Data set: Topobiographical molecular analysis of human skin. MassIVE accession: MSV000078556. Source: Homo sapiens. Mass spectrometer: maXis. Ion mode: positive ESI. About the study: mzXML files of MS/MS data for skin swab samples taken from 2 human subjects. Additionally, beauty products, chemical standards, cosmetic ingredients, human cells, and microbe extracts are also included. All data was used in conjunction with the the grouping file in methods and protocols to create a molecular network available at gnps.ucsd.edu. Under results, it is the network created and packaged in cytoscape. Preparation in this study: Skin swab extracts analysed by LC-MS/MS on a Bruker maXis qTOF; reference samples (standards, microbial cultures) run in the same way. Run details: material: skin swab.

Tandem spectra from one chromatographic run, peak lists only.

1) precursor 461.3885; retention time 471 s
mz_values = [115.1105,117.0911,173.1532,174.1586,175.1347,185.1368,214.1545,231.1977,232.2007,241.1954,243.1756,269.7176,270.2236,272.1963,272.6971,289.2365,298.7412,327.7629,328.2615,383.3114,447.2901,452.8501,453.3522,453.8537,454.3568,455.3284,455.8297,456.3310]
intensity_values = [48,22,58,9,12,12,39,22,11,10,18,17,12,31,10,20,9,17,9,8,8,100,62,25,11,99,46,11]

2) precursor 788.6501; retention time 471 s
mz_values = [103.0918,133.0826,177.1168,221.1347,233.1127,255.0932,265.1689,267.1919,270.2849,309.1929,335.1032,353.2178,357.3333,547.3362,549.3647,691.4885,718.7728,771.5835,772.5894,774.5860,786.5510]
intensity_values = [54,90,56,95,51,49,56,49,54,100,49,54,90,49,56,49,67,85,72,54,36]

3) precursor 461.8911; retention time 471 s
mz_values = [115.1120,116.1164,117.0894,173.1535,174.1556,185.1336,214.1540,231.1959,233.1774,243.1751,251.1915,272.1948,272.6968,273.1623,289.2323,301.7152,327.7556,330.2307,347.2867,348.2851,429.2917,444.3338,452.8496,453.3519,453.8536,455.3281,455.8298,456.3326]
intensity_values = [33,8,22,84,10,21,33,48,21,28,10,12,11,12,18,10,10,8,11,9,9,11,100,53,30,90,65,13]

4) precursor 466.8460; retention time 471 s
mz_values = [115.1096,117.0890,173.1522,174.1601,175.1317,214.1544,215.1237,231.1966,243.1754,272.1990,289.2439,301.2159,301.7238,330.7392,359.7675,360.7464,398.2754,429.2901,455.3255,455.8312,456.3349,456.8299,457.3255,463.8381,464.3405,464.3868,464.8379,465.3409]
intensity_values = [42,15,57,12,23,41,14,33,45,21,14,22,12,26,18,12,13,13,69,100,37,19,14,42,60,17,49,22]

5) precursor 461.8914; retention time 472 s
mz_values = [115.1108,117.0904,173.1535,174.1564,185.1322,203.1112,214.1549,231.1950,233.1754,241.1988,243.1765,269.7183,272.1959,272.6971,289.2355,299.2436,301.2187,330.2390,371.2410,383.3116,429.2790,452.8503,453.3521,453.8533,454.3660,455.3286,455.8276,456.3330]
intensity_values = [22,8,39,9,8,6,36,19,9,6,30,18,15,12,6,7,15,9,9,8,7,66,45,8,8,100,45,9]

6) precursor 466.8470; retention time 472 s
mz_values = [115.1114,117.0893,173.1537,174.1575,175.1342,185.1351,214.1548,231.1929,233.1755,243.1758,249.2065,272.1995,272.7002,273.1622,301.2171,311.2232,330.7391,331.2030,359.7635,429.2802,455.3251,455.8293,456.3323,456.8352,463.8414,464.3404,464.4177,464.8426]
intensity_values = [45,15,73,27,15,16,72,37,15,36,15,14,31,20,28,13,16,21,15,16,83,100,64,16,81,48,14,42]

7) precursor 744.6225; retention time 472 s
mz_values = [115.0748,115.1090,127.1486,133.0870,173.1528,174.1555,175.1291,176.1308,177.1125,231.1931,233.1790,241.1970,243.1771,261.1973,265.1645,280.1462,299.2355,327.7592,347.2816,359.2563,359.7690,407.3080,482.3742,506.5597,523.3787,727.5538,728.5602,731.5305]
intensity_values = [15,24,18,26,48,23,17,15,24,27,29,15,15,15,16,21,16,16,25,15,18,19,20,15,16,100,20,16]

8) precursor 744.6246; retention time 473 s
mz_values = [115.1110,117.0926,133.0881,146.0929,173.1551,175.0954,175.1307,177.1082,203.1616,214.1583,217.1790,224.1695,231.1964,233.1736,243.1772,261.2086,263.1418,272.1985,291.2180,298.7405,327.7608,330.7500,405.3245,407.2967,482.3657,500.3324,727.5566,728.5621]
intensity_values = [56,33,32,23,94,24,32,29,20,24,22,23,74,65,38,24,23,26,23,34,32,20,24,29,22,23,100,54]

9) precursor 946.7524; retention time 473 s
mz_values = [109.1005,175.0954,187.0770,235.2485,265.1581,367.1411,477.1835,485.2557,501.2193,672.4876,820.7296,888.5860,929.6628,930.6768,931.6834]
intensity_values = [64,61,76,64,58,61,67,52,61,58,64,64,100,42,42]

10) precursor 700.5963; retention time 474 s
mz_values = [102.0709,116.0815,133.0855,134.0897,159.1393,177.1084,199.2080,221.1414,239.1556,265.1516,269.2856,292.2200,300.8956,302.2213,309.1897,313.3165,353.2144,357.3372,358.3375,365.1362,459.2789,465.2849,466.3105,483.9521,656.8290,683.5299,684.5299,685.5358]
intensity_values = [18,17,50,34,17,14,17,20,17,17,29,17,15,23,16,30,35,18,15,20,18,17,17,16,20,100,55,32]

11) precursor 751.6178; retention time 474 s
mz_values = [115.0813,115.1101,117.0894,147.0992,173.1540,175.1321,176.1363,199.1408,232.1994,246.8510,289.2405,290.7336,319.7538,359.2642,365.1404,371.2372,385.7991,423.3596,429.2850,452.8513,488.5471,521.7886,537.8463,679.4568,743.0449,743.5575,749.5403]
intensity_values = [24,84,46,25,100,25,30,23,27,24,28,30,24,29,33,23,25,23,27,29,24,23,24,27,67,42,54]

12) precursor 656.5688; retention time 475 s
mz_values = [133.0892,162.9314,175.0114,175.1310,192.0012,221.1343,239.1435,265.1699,269.2826,283.2599,298.7408,309.1956,325.2413,358.3347,358.7632,365.1442,369.2167,370.8000,377.2635,420.3664,463.3832,485.2499,489.4226,638.6094,639.5082,640.5106,641.5052,641.5569]
intensity_values = [27,18,15,18,17,32,19,18,15,15,20,26,15,20,15,17,15,19,15,18,16,21,15,17,100,67,31,20]

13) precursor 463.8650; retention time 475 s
mz_values = [115.1116,116.1133,117.0911,173.1539,174.1572,185.1341,214.1557,231.1942,232.2020,233.1740,234.1791,243.1756,272.1964,289.2409,301.2185,301.7236,330.2373,383.3141,384.3167,429.2791,452.8524,453.3523,453.8574,455.3305,455.8293,456.3310,461.3626,461.8661]
intensity_values = [35,11,10,90,12,18,27,37,8,10,8,39,18,11,24,11,14,22,11,10,37,31,15,100,69,17,12,10]

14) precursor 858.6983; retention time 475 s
mz_values = [107.9688,133.0834,177.1141,195.0686,231.1955,265.1617,266.8186,337.1047,349.2769,358.9705,397.2428,402.0002,460.2773,485.2570,509.8099,530.3526,591.3577,816.6690,841.6180,841.7672,842.6330]
intensity_values = [45,52,86,57,52,48,55,66,45,48,93,48,50,43,43,43,41,43,50,45,100]

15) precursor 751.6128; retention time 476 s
mz_values = [97.0994,115.0750,115.1108,116.1160,117.0954,118.0975,173.1539,175.1343,184.8865,231.1922,232.2002,233.1732,243.9391,298.7410,355.8321,372.2449,438.9307,487.3318,554.1944,578.0536,599.4670,675.4977,675.9887,743.0681,743.5589,744.0549,745.5253,749.5565]
intensity_values = [25,25,71,44,23,25,100,22,20,51,20,39,24,22,22,25,30,23,24,20,22,20,28,23,32,38,22,24]

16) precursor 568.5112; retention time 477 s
mz_values = [117.0926,121.0605,127.1464,133.0864,136.8317,139.9094,161.1152,162.9033,177.1127,178.1153,183.2139,210.9224,221.1396,265.1613,270.2979,283.1693,311.2961,313.3099,327.2038,329.2043,337.9406,344.8504,357.3462,372.7202,491.2970,507.3253,551.4529,552.4529]
intensity_values = [11,8,6,12,7,6,7,6,24,7,7,6,17,10,7,8,11,6,28,9,7,7,10,7,6,7,100,55]

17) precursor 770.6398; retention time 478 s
mz_values = [107.9687,108.0823,133.0850,134.0920,145.9608,161.1192,221.1583,265.1646,292.9750,310.2047,337.1035,339.3214,357.0590,366.1399,383.3425,384.3513,391.9501,427.3700,503.3253,753.5674,754.5695,756.5938,758.5493,768.5372,769.0715]
intensity_values = [34,46,44,36,38,33,39,48,38,31,25,25,31,33,31,46,39,23,33,100,28,36,33,23,33]

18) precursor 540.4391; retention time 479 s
mz_values = [112.9160,117.0905,141.1137,157.1230,161.0889,206.1411,215.1651,233.1746,254.1382,261.7068,262.2061,264.1815,272.1675,290.7266,293.1928,319.7552,406.8161,529.3466,529.3862,531.8974,532.3968,532.9013,533.3972,534.3699,534.8687,537.3706,537.8811,538.4448]
intensity_values = [18,44,19,33,22,23,49,29,17,41,39,29,17,22,17,20,23,20,23,100,73,58,44,65,30,41,30,27]

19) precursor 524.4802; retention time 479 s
mz_values = [111.1148,117.0919,125.1368,133.0848,141.1656,155.0997,157.1182,175.1322,177.1132,214.9608,233.1693,239.1464,283.1725,284.1813,285.2036,311.3003,313.3035,314.3155,392.7614,410.9380,443.3139,463.4726,507.4258,507.4861,508.4272,508.8938,509.4380,510.4401]
intensity_values = [8,18,9,7,8,10,10,8,29,8,12,14,27,6,9,8,20,5,10,8,8,8,100,9,32,8,15,5]

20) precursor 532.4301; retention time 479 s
mz_values = [157.1206,159.1421,175.1290,177.1217,226.7398,233.1754,235.1645,242.1875,242.8656,264.1812,264.8506,273.2037,293.2017,305.8439,311.2959,312.2936,331.2512,346.7988,348.7713,349.2642,351.7480,389.3076,425.3170,498.3997,525.8635,527.3388,529.4063,530.4106]
intensity_values = [33,6,12,6,6,9,7,6,7,7,6,6,7,6,13,7,8,6,6,8,7,6,6,6,7,6,100,44]

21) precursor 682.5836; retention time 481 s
mz_values = [123.9474,133.0854,156.0890,177.1111,208.9202,221.1388,277.1789,284.7268,301.3023,304.8223,337.1074,365.1301,366.1345,367.1255,370.0646,415.2540,416.2572,448.7853,508.4001,530.2964,603.4346,631.9634,664.6577,665.5167,666.5186,667.0895,667.5157,679.4622]
intensity_values = [15,19,16,47,18,18,15,20,14,14,32,53,43,14,16,19,20,18,14,14,14,18,15,100,27,15,15,16]

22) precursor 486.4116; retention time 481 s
mz_values = [115.1100,117.1002,123.9452,133.0830,141.1773,158.9661,173.1508,174.1416,175.1348,177.1083,181.1421,211.1244,231.1883,233.1711,233.2036,299.2043,311.2882,336.8776,337.1002,347.2924,350.9986,405.3186,405.3572,406.3551,420.9609,448.2843]
intensity_values = [48,36,24,24,24,26,45,34,22,28,25,25,46,29,24,26,26,25,36,24,24,33,100,22,22,27]

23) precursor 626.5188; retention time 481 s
mz_values = [135.0421,205.1185,229.1409,266.1105,287.1878,336.0169,371.1111,399.2177,418.2648,435.8320,581.4641,609.4863,624.4490]
intensity_values = [49,51,49,47,43,40,28,43,47,43,100,70,40]

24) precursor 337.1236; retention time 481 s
mz_values = [107.9665,133.0900,184.8887,186.8865,193.1706,204.9620]
intensity_values = [88,59,59,88,66,100]

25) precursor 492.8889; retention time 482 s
mz_values = [115.1113,117.0912,173.1539,174.1571,175.1318,185.1328,214.1554,231.1941,233.1731,243.1751,269.7200,272.1957,272.7003,289.2328,298.7364,301.2177,301.7250,330.7381,347.2777,473.3520,481.8713,482.3719,482.8721,484.3472,484.8495,485.3478,490.3861,490.8854]
intensity_values = [30,11,37,9,8,15,32,24,8,22,11,16,9,15,9,10,8,9,14,8,57,40,26,100,40,15,27,18]

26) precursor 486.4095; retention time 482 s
mz_values = [115.1116,117.0924,159.1354,168.9624,173.1555,174.1605,174.9928,175.1327,195.1205,212.1310,219.0640,231.1947,233.1725,243.9418,251.1897,261.2070,269.7195,276.2267,289.2397,291.2168,307.2537,312.2890,330.8042,405.3554,406.3624,424.3333,429.2950,481.8611]
intensity_values = [75,26,17,18,73,23,18,18,25,18,18,61,47,17,18,25,21,17,30,37,19,20,21,100,25,19,25,18]

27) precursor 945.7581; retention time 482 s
mz_values = [99.0821,115.0769,115.1117,117.0894,127.1599,160.1403,173.1546,174.1576,217.1787,231.1961,232.1994,233.1699,249.2026,289.2372,290.2385,291.2178,307.2525,312.3031,339.2430,347.2797,348.2776,405.3213,437.2322,467.0319,483.3530,523.3777,637.4888,639.4781]
intensity_values = [8,8,22,7,8,8,100,24,7,79,11,13,6,26,10,9,8,9,9,20,14,7,7,7,8,10,7,7]

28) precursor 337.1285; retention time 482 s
mz_values = [227.9598]
intensity_values = [100]

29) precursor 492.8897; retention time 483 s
mz_values = [115.1112,117.0904,173.1544,174.1551,175.1341,214.1555,231.1952,233.1747,241.2008,243.1767,269.7196,270.2212,272.1966,289.2355,291.2161,298.7427,301.2184,330.2379,481.8715,482.3733,482.8761,484.3504,484.8515,485.3530,485.8556,490.3836,490.8889,491.3862]
intensity_values = [29,10,63,11,8,22,22,13,8,29,24,8,16,12,8,10,8,9,100,58,21,81,46,18,9,30,16,12]

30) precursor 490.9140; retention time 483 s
mz_values = [115.1117,117.0906,173.1533,174.1578,175.1339,185.1341,214.1556,231.1950,233.1737,243.1757,269.7182,270.2215,272.1976,291.2151,298.7410,299.2422,301.2180,327.7632,347.2777,356.7860,359.2617,481.8718,482.3731,482.8747,483.3776,484.3489,484.8517,485.3538]
intensity_values = [20,15,36,6,5,6,9,21,12,23,16,6,19,5,10,5,11,6,5,6,5,100,55,15,9,63,38,19]

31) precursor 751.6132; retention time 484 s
mz_values = [115.1110,117.0924,157.1234,173.1531,174.1585,175.1296,178.1551,231.1989,232.9154,250.1761,291.2148,292.8457,293.9047,327.7665,356.7698,365.1743,369.2584,414.7798,429.2719,444.8606,487.3213,522.4014,571.2566,733.3440,743.0554,743.5588,744.0688]
intensity_values = [98,63,23,100,25,59,28,56,23,21,29,24,29,24,22,26,25,22,50,26,24,23,22,22,36,47,34]

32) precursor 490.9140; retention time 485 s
mz_values = [115.1111,117.0908,173.1533,174.1560,175.1326,185.1347,214.1549,231.1948,233.1742,241.1994,243.1760,269.7181,270.2208,272.1973,289.2355,298.7402,299.2426,301.2180,327.7604,330.2382,405.3209,481.8709,482.3727,482.8755,483.3742,484.3482,484.8504,485.3509]
intensity_values = [34,13,58,5,6,8,19,22,16,7,15,18,8,20,10,10,5,10,6,7,5,100,61,20,6,66,33,17]

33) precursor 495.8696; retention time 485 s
mz_values = [115.1110,117.0905,173.1530,174.1562,185.1342,214.1544,215.1579,231.1943,233.1743,243.1750,272.1972,272.6988,289.2352,301.2175,301.7200,330.2421,369.2623,371.2409,429.2793,447.2940,484.3486,484.8507,485.3520,485.8520,492.8622,493.3643,493.8646,494.3671]
intensity_values = [31,8,49,7,19,62,8,13,12,32,22,11,6,17,10,8,6,8,7,6,83,91,35,10,100,98,41,13]

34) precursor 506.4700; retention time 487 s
mz_values = [97.1011,109.0994,115.1120,116.1178,117.0924,117.1161,133.0843,165.1591,173.1534,181.9510,221.1403,239.1481,333.2636,363.3220,372.0405,379.9163,382.2177,445.3948,480.8161,483.8070,485.8097,489.4145,490.4175,502.8385,503.3248,503.8254,504.3254,504.8460]
intensity_values = [16,8,15,8,7,8,21,8,13,8,8,20,8,9,9,8,8,13,8,8,8,100,24,8,31,11,13,8]

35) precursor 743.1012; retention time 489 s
mz_values = [115.1102,117.0907,173.1541,175.1334,212.1773,223.0574,231.1948,233.1733,234.1762,261.8595,272.2001,289.2389,298.7367,301.7167,311.2929,327.7584,328.2641,337.9185,347.2809,356.7754,357.2789,385.8087,386.2985,394.8245,443.8558,461.8515,500.3631,532.4257]
intensity_values = [45,35,56,40,27,27,100,33,26,24,27,37,61,26,32,24,23,28,36,26,31,37,23,31,40,28,24,28]

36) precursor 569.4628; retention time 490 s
mz_values = [117.0911,157.1213,216.1665,231.1620,233.1730,235.1754,265.2683,273.1788,282.2100,299.7243,301.1786,331.2462,350.3141,371.2308,386.2520,406.8015,489.3337,493.4182,508.9748,560.9195,561.4229,561.9261,563.4061,563.8958,564.3964,567.1017,567.7553,567.8771]
intensity_values = [19,47,18,12,10,13,10,11,10,11,10,12,14,10,13,11,11,13,12,100,32,40,39,14,18,12,11,19]

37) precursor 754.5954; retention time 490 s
mz_values = [115.1108,117.0896,173.1537,217.1808,231.1937,232.1879,233.1754,234.1748,337.2577,371.2592,395.3071,627.9673,692.8974,743.0607,744.0598,746.4694,751.4360,751.5724,752.0774,752.5773,752.6928,752.8187,753.0757]
intensity_values = [16,8,10,3,9,3,8,7,3,4,4,3,4,4,4,4,4,83,100,56,3,4,18]

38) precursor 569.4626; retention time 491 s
mz_values = [117.0905,139.0735,157.1204,158.1261,175.1297,203.1191,205.0419,206.1480,215.1642,233.1717,291.2141,319.7547,322.2228,330.2116,331.2440,404.1991,447.3088,493.4042,528.3942,560.8033,560.9186,561.4225,561.7313,561.8691,561.9193,563.3939,563.9000,566.8942]
intensity_values = [19,12,33,11,20,15,11,10,31,17,10,10,11,13,18,11,12,11,11,13,100,70,11,11,47,36,20,12]

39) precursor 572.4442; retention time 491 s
mz_values = [102.0689,133.0787,158.1302,200.1380,206.1337,215.1665,233.1759,234.1703,235.1876,261.7055,273.2072,290.7210,322.2268,337.1057,429.2870,477.3314,493.4182,560.9200,561.4217,561.9236,562.4156,563.3953,563.8982,564.3967,569.4331,569.9374,570.4318,570.8816]
intensity_values = [14,14,12,13,13,23,14,13,15,13,16,12,13,18,14,14,22,47,40,24,15,33,39,23,55,100,52,13]

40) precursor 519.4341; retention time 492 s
mz_values = [105.0348,115.1137,141.1208,173.1543,174.1568,175.1299,213.9478,214.1573,231.1948,232.2031,233.1781,251.1859,269.7200,289.2380,307.7490,356.7738,365.1381,386.2873,405.3177,477.1361,510.8907,511.3976,511.8935,512.4031,512.9180,513.3650,513.8746,514.3708]
intensity_values = [7,17,7,39,11,7,7,13,14,10,11,10,14,12,7,8,8,8,11,7,100,45,18,16,7,34,9,8]

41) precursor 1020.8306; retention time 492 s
mz_values = [115.0770,117.0898,173.1502,174.1560,231.1949,283.2531,289.2350,405.3152,425.1285,661.3593,757.5919,1003.7286,1004.7388,1005.7474,1005.8735]
intensity_values = [57,42,47,60,38,72,75,50,62,47,55,100,32,57,52]

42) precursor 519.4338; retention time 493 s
mz_values = [115.1105,117.0917,173.1533,175.1333,210.1693,231.1954,233.1737,241.1999,243.1798,269.7188,270.2208,272.1992,291.2161,298.7427,301.2180,301.7218,327.7578,347.2816,348.2686,480.4032,481.8653,485.3505,510.8933,511.3938,511.8953,513.3705,513.8698,514.3776]
intensity_values = [15,7,21,7,6,20,7,9,6,14,11,11,6,11,8,9,12,7,7,9,11,6,100,82,30,32,23,8]

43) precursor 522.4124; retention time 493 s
mz_values = [115.1116,117.0904,155.1815,173.1539,193.1442,214.1523,215.1593,231.1970,233.1760,244.1812,272.1967,289.2324,298.7431,301.7206,309.2261,327.7683,369.2587,487.3217,510.8918,511.3943,511.8943,513.3740,513.8764,514.8785,519.4097,519.9100,520.4125,520.9056]
intensity_values = [22,26,14,57,15,30,14,23,36,19,12,15,29,14,13,15,14,12,100,92,55,74,44,13,79,69,55,28]

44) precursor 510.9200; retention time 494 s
mz_values = [101.0930,115.1117,117.0913,159.1393,173.1529,174.1559,175.1329,212.1803,214.1547,215.1597,231.1941,233.1744,241.1985,243.1758,251.1842,261.2031,269.7193,272.1988,289.2355,290.2343,291.2169,298.7397,301.2173,327.7612,347.2769,357.2886,405.3173,465.3348]
intensity_values = [9,52,28,11,100,26,22,9,17,9,36,25,13,29,15,9,36,19,24,9,14,30,12,16,12,10,22,10]

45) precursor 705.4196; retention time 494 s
mz_values = [107.0122,142.9376,151.0362,195.0615,195.1321,239.0778,284.8713,286.8579,324.2378,365.1346,366.1324,372.0947,418.2976,581.3892,585.4270,603.4402,703.0394]
intensity_values = [42,42,36,43,36,32,42,42,42,100,30,45,42,36,77,25,40]

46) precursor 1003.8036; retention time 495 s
mz_values = [115.1134,117.0907,133.0878,157.1216,173.1541,174.1587,175.1329,175.1703,189.1520,204.1233,217.1877,231.1958,232.1959,233.1721,249.2030,289.2383,291.2182,347.2792,405.3239,463.3557,489.7249,523.3773,524.3429,597.9045,705.3823,759.2885,906.6554,907.6667]
intensity_values = [33,20,8,8,100,12,18,11,8,8,8,79,12,16,9,45,18,18,12,8,9,16,9,8,11,8,16,16]

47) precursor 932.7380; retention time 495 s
mz_values = [115.0734,115.1132,117.0916,173.1516,268.8224,289.2388,365.1514,424.7470,461.3350,465.8897,706.3754,749.4323,762.6505,793.4440,891.6143,891.6547,928.7094]
intensity_values = [61,61,65,68,65,55,61,74,61,61,45,100,61,81,45,58,58]

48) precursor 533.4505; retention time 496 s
mz_values = [115.1126,173.1516,174.1566,251.1677,252.1643,269.7131,280.1805,307.2537,310.2114,365.1372,484.3653,484.8698,486.8402,489.3333,495.3463,510.8916,511.9347,513.8573,521.3477,521.8571,522.3608,524.9077,525.4170,525.9112,530.3380,530.3776,530.8458,531.3680]
intensity_values = [51,51,51,31,31,31,68,31,39,49,47,37,44,33,33,40,33,51,33,99,64,69,100,36,64,64,47,41]

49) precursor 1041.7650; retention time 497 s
mz_values = [513.3527,684.7310,784.2306,793.4385,799.6389,881.4943,950.6864,1025.7288]
intensity_values = [74,100,74,70,70,74,63,56]

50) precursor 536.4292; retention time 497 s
mz_values = [117.0905,143.1711,173.1495,232.1998,280.2195,331.2419,347.2766,351.2895,486.8524,487.3439,490.3896,510.8886,511.3888,511.8942,521.6246,524.9088,525.4177,526.3987,528.8282,532.3041,532.8549,533.3183,533.3584,533.4184,533.8620,533.9216,534.3559,534.4302]
intensity_values = [33,18,47,15,17,13,16,15,28,17,17,41,18,23,15,29,31,15,14,14,27,15,28,100,39,99,13,55]

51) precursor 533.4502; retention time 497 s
mz_values = [129.9867,173.1508,177.1479,191.0048,280.1826,289.2336,299.2387,300.2300,309.1067,309.7047,322.2680,362.8979,438.3467,513.8675,521.3519,521.8561,522.3605,522.8658,523.3578,524.3840,524.9057,525.4047,530.3596,530.8416,530.8793,531.3351,531.8488]
intensity_values = [21,31,21,23,42,23,21,24,22,40,22,26,26,22,24,50,23,22,37,23,84,65,89,100,48,51,29]
